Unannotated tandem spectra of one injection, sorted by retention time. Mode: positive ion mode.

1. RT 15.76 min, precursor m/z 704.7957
DOMINANT (>50%): 350.1620 / 577.2619. INTERMEDIATE (15-50%): 351.1480 / 477.2147 / 578.2542. MINOR (<15%): 210.1266 / 232.1034 / 233.0838 / 250.1422 / 368.1399 / 478.2712 / 495.3027 / 579.2181.

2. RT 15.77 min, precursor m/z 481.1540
DOMINANT (>50%): 355.1915. MINOR (<15%): 267.1703 / 295.2037 / 313.2147 / 325.1665 / 326.1846 / 356.1803 / 453.2232 / 454.2279 / 463.2409.

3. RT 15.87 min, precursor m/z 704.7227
DOMINANT (>50%): 350.1381 / 577.2811. INTERMEDIATE (15-50%): 351.1677 / 477.2164 / 578.2510. MINOR (<15%): 232.0589 / 250.1425 / 352.1481 / 368.1768 / 478.2462 / 495.3634 / 579.2966 / 590.3187.

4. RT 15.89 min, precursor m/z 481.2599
DOMINANT (>50%): 355.1921. INTERMEDIATE (15-50%): 283.1054 / 325.1715 / 356.1830 / 435.2829. MINOR (<15%): 171.0036 / 177.0901 / 197.1601 / 226.0960 / 239.1088 / 251.1791 / 269.2722 / 277.2043 / 295.0760 / 296.1411 / 315.3500 / 353.1588 / 367.2258 / 409.0845 / 436.2406 / 439.2683 / 449.4897 / 453.2533 / 454.2628 / 463.1826 / 464.3407 / 465.2756 / 479.2870.

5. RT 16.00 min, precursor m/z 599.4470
DOMINANT (>50%): 433.2453 / 555.1865. INTERMEDIATE (15-50%): 313.1584 / 318.1782 / 331.1701 / 342.0218 / 361.1943 / 398.1469 / 412.1877 / 415.2625 / 437.2960 / 449.1964 / 467.1914 / 493.2033 / 513.2003 / 537.2360 / 538.1760 / 556.2028 / 569.2406 / 577.4285 / 580.6785 / 581.3075 / 590.2097. MINOR (<15%): 362.2407 / 371.1523 / 387.3531 / 510.8971 / 511.1810.

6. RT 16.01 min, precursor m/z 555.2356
DOMINANT (>50%): 519.3898. INTERMEDIATE (15-50%): 298.3527 / 461.3307 / 520.3904 / 537.3756 / 538.3115. MINOR (<15%): 222.0265 / 272.9852 / 299.2545 / 300.1919 / 303.1437 / 313.1145 / 325.9000 / 327.0991 / 367.1468 / 371.1653 / 449.2319 / 462.3520 / 472.1779 / 494.1780 / 509.4406 / 511.2618 / 521.4417 / 529.2101 / 536.2222 / 538.5273 / 539.3138 / 555.2299.

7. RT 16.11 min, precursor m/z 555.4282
DOMINANT (>50%): 298.3148 / 519.4037. INTERMEDIATE (15-50%): 371.1983 / 461.3061 / 511.2322 / 520.4164 / 537.3215. MINOR (<15%): 222.0356 / 273.1237 / 273.9000 / 287.1211 / 299.2253 / 300.2483 / 312.1472 / 313.0079 / 314.2180 / 372.1611 / 386.4417 / 449.1501 / 467.2286 / 472.1412 / 479.0629 / 509.4016 / 512.1672 / 536.3928 / 538.1229 / 539.3798 / 541.1591.

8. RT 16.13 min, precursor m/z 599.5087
DOMINANT (>50%): 313.1816 / 433.2375 / 555.1766 / 597.3654. INTERMEDIATE (15-50%): 371.1804 / 415.2347 / 467.2339 / 512.1975 / 537.1777 / 556.1650 / 595.3384. MINOR (<15%): 238.1467 / 255.1791 / 314.1985 / 327.0556 / 330.9919 / 341.2838 / 345.1427 / 362.2879 / 405.1334 / 432.1353 / 499.2988 / 511.1305 / 525.3506 / 552.3124 / 581.2312 / 581.4825 / 583.4080.

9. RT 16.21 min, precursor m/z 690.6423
DOMINANT (>50%): 350.1329 / 563.2818 / 577.2475. INTERMEDIATE (15-50%): 336.1147 / 351.1651 / 463.2267 / 564.2465. MINOR (<15%): 210.0905 / 218.0816 / 232.0927 / 233.1483 / 236.0096 / 250.1069 / 337.1297 / 338.1968 / 352.0457 / 354.1287 / 368.1608 / 405.1523 / 464.1711 / 477.2613 / 478.3011 / 491.2676 / 517.3270 / 565.3154 / 578.2725 / 687.2428 / 688.3741.

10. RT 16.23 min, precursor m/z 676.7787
DOMINANT (>50%): 336.1521 / 563.2571. INTERMEDIATE (15-50%): 337.1187 / 350.1834 / 449.2007 / 463.2584 / 549.2727 / 564.2369. MINOR (<15%): 218.0928 / 232.1269 / 236.0908 / 253.9428 / 322.1796 / 338.1320 / 351.1459 / 352.2465 / 354.1689 / 368.2260 / 450.2087 / 464.3055 / 477.3355 / 491.2853 / 550.2847 / 641.0905 / 660.3591.

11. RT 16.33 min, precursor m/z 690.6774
DOMINANT (>50%): 336.1311 / 350.1387 / 563.2319 / 577.2504. INTERMEDIATE (15-50%): 232.1013 / 351.1159 / 463.2451 / 477.2630 / 564.2292. MINOR (<15%): 218.1282 / 233.1377 / 236.0955 / 250.2252 / 337.1983 / 352.1164 / 354.1117 / 368.1381 / 369.1680 / 406.1502 / 464.2796 / 478.2076 / 481.2502 / 517.4023 / 518.3069 / 565.3064 / 576.3116 / 578.2326 / 688.3132.

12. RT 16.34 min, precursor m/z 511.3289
DOMINANT (>50%): 283.1023 / 327.1449 / 343.0721 / 467.1420 / 495.3199. INTERMEDIATE (15-50%): 210.8855 / 214.9698 / 284.0741 / 303.1413 / 315.2008 / 342.7770 / 343.2070 / 344.0711 / 345.4285 / 371.1447 / 405.1864 / 446.7104 / 449.2704 / 453.4289 / 464.6621 / 465.3306 / 474.0582 / 493.3208 / 494.1339. MINOR (<15%): 212.0037 / 373.0993 / 383.0289 / 467.2616.

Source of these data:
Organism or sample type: Fungi
Acquired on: amaZon X
Preparation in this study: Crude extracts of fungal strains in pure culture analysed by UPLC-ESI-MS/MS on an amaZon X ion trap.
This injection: method: UPLC-ESI-MS/MS, amaZon X; material: crude extract of pure fungal culture; setting: root endosphere isolate
Study: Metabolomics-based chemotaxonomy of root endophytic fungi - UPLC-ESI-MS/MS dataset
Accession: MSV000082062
